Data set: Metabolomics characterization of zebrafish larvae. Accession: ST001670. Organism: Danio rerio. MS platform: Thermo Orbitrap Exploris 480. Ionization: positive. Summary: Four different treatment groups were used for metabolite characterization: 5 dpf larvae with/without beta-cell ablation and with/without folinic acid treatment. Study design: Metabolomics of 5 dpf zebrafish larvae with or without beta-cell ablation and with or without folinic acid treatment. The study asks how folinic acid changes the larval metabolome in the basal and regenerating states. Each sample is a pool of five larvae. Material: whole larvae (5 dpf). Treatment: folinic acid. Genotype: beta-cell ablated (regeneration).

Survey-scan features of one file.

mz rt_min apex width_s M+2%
283.123 5.56 5.3e5 23 -
533.185 5.56 3.7e5 10 -
78.176 5.56 3.2e5 9 -
86.727 5.56 2.9e5 12 -
768.552 5.56 2.3e5 18 -
188.092 5.56 2.2e5 18 -
692.523 5.56 1.6e5 24 -
883.602 5.56 1.5e5 7 -
694.923 5.56 1.3e5 16 -
92.510 5.56 1.2e5 18 -
89.843 5.56 1.0e5 6 -
195.141 5.56 9.2e4 17 -
84.062 5.56 9.2e4 3 -
797.588 5.56 8.7e4 12 -
104.107 5.56 7.0e4 9 -
704.620 5.56 6.6e4 9 -
184.073 5.57 1.5e5 64 -
237.123 5.57 1.3e5 11 -
86.952 5.57 9.4e4 10 -
816.591 5.58 1.2e5 30 -
716.937 5.58 7.3e4 18 -
459.149 5.59 1.2e5 14 -
177.048 5.59 7.5e4 47 -
238.073 5.63 2.2e5 12 -
174.065 5.63 7.4e4 12 -
269.107 5.63 6.8e4 9 -
101.071 5.64 1.8e5 3 -
83.060 5.64 9.0e4 3 -
276.050 5.65 3.2e5 26 -
273.121 5.66 2.4e5 25 -
302.207 5.66 2.1e5 20 -
92.510 5.66 1.3e5 5 -
89.842 5.66 1.1e5 6 -
79.029 5.67 1.6e5 39 -
238.064 5.67 7.3e4 7 -
327.106 5.67 6.6e4 21 -
82.053 5.68 4.6e5 36 -
130.905 5.68 1.1e5 28 -
859.602 5.68 9.2e4 7 -
401.143 5.69 2.0e5 20 -
780.433 5.69 8.5e4 14 -
164.066 5.69 7.9e4 8 -
693.526 5.69 6.6e4 12 -
178.123 5.70 6.9e4 36 -
296.147 5.72 2.0e5 21 -
258.060 5.72 1.2e5 7 -
84.062 5.72 1.1e5 7 -
278.106 5.73 4.4e5 24 -
240.080 5.73 3.9e5 35 -
838.607 5.73 2.6e5 31 -
174.059 5.73 2.5e5 26 -
874.596 5.73 1.5e5 41 -
92.510 5.73 1.3e5 3 -
86.953 5.73 1.2e5 9 -
628.885 5.73 8.0e4 8 -
844.584 5.73 7.2e4 6 -
167.076 5.75 8.6e4 19 -
89.618 5.76 2.7e5 26 -
740.518 5.76 1.3e5 41 -
84.062 5.76 1.1e5 5 -
606.370 5.76 7.8e4 10 -
776.521 5.76 7.0e4 50 -
839.610 5.77 1.7e5 31 -
295.165 5.78 2.7e5 22 -
165.054 5.78 1.9e5 25 -
186.039 5.79 2.7e5 31 -
210.048 5.81 1.3e5 20 -
89.843 5.82 1.5e5 9 -
875.599 5.82 8.8e4 38 -
793.596 5.84 2.5e5 30 -
86.953 5.84 1.5e5 10 -
84.062 5.84 1.2e5 5 -
772.584 5.84 1.2e5 24 -
761.583 5.84 1.2e5 23 -
92.622 5.84 1.0e5 11 -
817.595 5.84 9.5e4 12 -
84.947 5.84 9.0e4 5 -
133.905 5.84 8.2e4 17 -
797.586 5.84 8.0e4 18 -
82.400 5.84 7.8e4 9 -
718.538 5.85 4.2e5 31 -
720.554 5.85 9.3e4 31 -
824.609 5.85 8.1e4 27 -
87.064 5.85 7.9e4 24 -
734.511 5.85 7.2e4 7 -
121.076 5.86 1.6e5 9 -
174.065 5.86 7.5e4 16 -
479.345 5.87 7.4e4 22 -
748.527 5.90 4.4e5 37 -
508.367 5.91 7.3e4 20 -
80.037 5.93 2.7e5 74 -
224.042 5.93 1.2e5 10 -
744.598 5.93 7.0e4 17 -
345.144 5.93 6.6e4 21 -
111.055 5.94 6.9e5 8 -
238.057 5.94 5.1e5 11 -
171.113 5.94 2.1e5 14 -
82.400 5.94 9.7e4 7 -
778.535 5.94 6.9e4 32 -
127.087 5.95 1.5e5 11 -
813.684 5.96 1.0e5 19 -
716.562 5.96 7.5e4 29 -
778.574 5.98 3.4e5 39 -
145.047 5.98 1.9e5 3 -
86.953 5.98 1.2e5 14 -
153.102 5.98 6.8e4 9 -
690.544 5.98 6.6e4 31 -
717.591 5.99 5.1e5 12 14
766.574 5.99 3.9e5 35 -
722.512 5.99 3.1e5 31 -
346.332 5.99 1.3e5 34 -
84.062 5.99 9.4e4 7 -
676.500 5.99 7.8e4 14 -
822.600 6.00 6.6e5 36 -
744.554 6.00 6.0e5 24 25
766.530 6.00 5.0e5 33 -
835.597 6.00 2.7e5 37 -
749.531 6.00 2.2e5 30 26
866.626 6.00 2.0e5 16 -
92.510 6.00 1.7e5 14 -
770.569 6.00 1.6e5 28 -
662.484 6.00 1.3e5 3 -
721.587 6.00 1.1e5 11 -
84.948 6.00 1.1e5 12 -
650.897 6.00 9.4e4 14 -
111.092 6.00 9.2e4 22 -
787.669 6.00 8.7e4 22 -
159.028 6.00 8.5e4 3 -
701.576 6.00 7.9e4 24 -
896.631 6.00 7.8e4 24 -
792.589 6.01 4.8e5 34 -
85.076 6.01 1.6e5 3 -
501.359 6.01 8.5e4 8 -
890.639 6.01 7.6e4 13 -
790.536 6.03 3.5e5 46 -
749.618 6.03 9.7e4 8 -
707.542 6.04 3.7e5 31 -
806.669 6.04 3.0e5 38 -
202.072 6.04 2.9e5 19 -
767.578 6.04 2.1e5 31 -
89.843 6.04 2.1e5 23 -
245.095 6.04 1.5e5 14 -
731.606 6.04 1.3e5 16 -
806.697 6.04 1.3e5 14 -
201.645 6.04 9.1e4 39 -
92.622 6.04 8.1e4 14 -
84.062 6.04 7.3e4 3 -
865.626 6.07 3.8e5 18 -
700.572 6.07 1.9e5 27 -
807.496 6.07 1.7e5 4 -
104.107 6.07 7.7e4 42 -
225.118 6.07 7.3e4 14 -
260.124 6.08 7.5e4 11 -
786.504 6.08 7.4e4 14 -
811.592 6.10 6.8e4 31 -
864.623 6.11 6.8e5 16 -
111.055 6.11 6.4e5 5 -
828.552 6.11 5.9e5 20 -
276.127 6.11 3.2e5 10 -
274.201 6.11 1.3e5 10 -
202.180 6.11 6.6e4 18 -
284.122 6.12 3.6e5 14 -
844.525 6.12 1.0e5 17 -
294.155 6.12 6.8e4 44 -
82.053 6.14 4.6e5 7 -
141.999 6.15 2.2e5 8 -
361.140 6.16 1.4e5 4 -
142.086 6.16 9.8e4 5 -
160.097 6.16 8.8e4 5 -
246.096 6.16 8.4e4 10 -
346.132 6.16 6.9e4 16 -
178.053 6.17 2.9e5 16 -
806.491 6.17 2.7e5 11 -
298.097 6.17 2.1e5 22 -
326.378 6.17 2.0e5 5 -
541.264 6.17 1.4e5 5 -
169.067 6.17 7.7e4 7 -
386.239 6.17 7.0e4 3 -
402.234 6.18 6.7e5 4 -
278.088 6.18 5.3e5 3 -
228.138 6.18 5.2e5 3 -
212.135 6.18 4.8e5 4 -
446.260 6.18 4.8e5 3 -
318.081 6.18 4.5e5 3 -
260.186 6.18 2.7e5 29 -
490.286 6.18 1.9e5 4 -
534.312 6.18 1.7e5 3 -
194.067 6.18 1.6e5 3 -
221.116 6.18 1.5e5 4 -
160.043 6.18 1.5e5 13 -
539.249 6.18 1.4e5 3 -
215.062 6.18 9.9e4 6 -
496.340 6.18 9.1e4 8 -
526.153 6.18 8.8e4 5 -
244.014 6.18 8.7e4 3 -
407.188 6.18 8.5e4 3 -
164.038 6.18 7.4e4 5 -
738.448 6.18 6.9e4 5 -
244.201 6.19 5.7e5 8 -
184.097 6.19 4.2e5 4 -
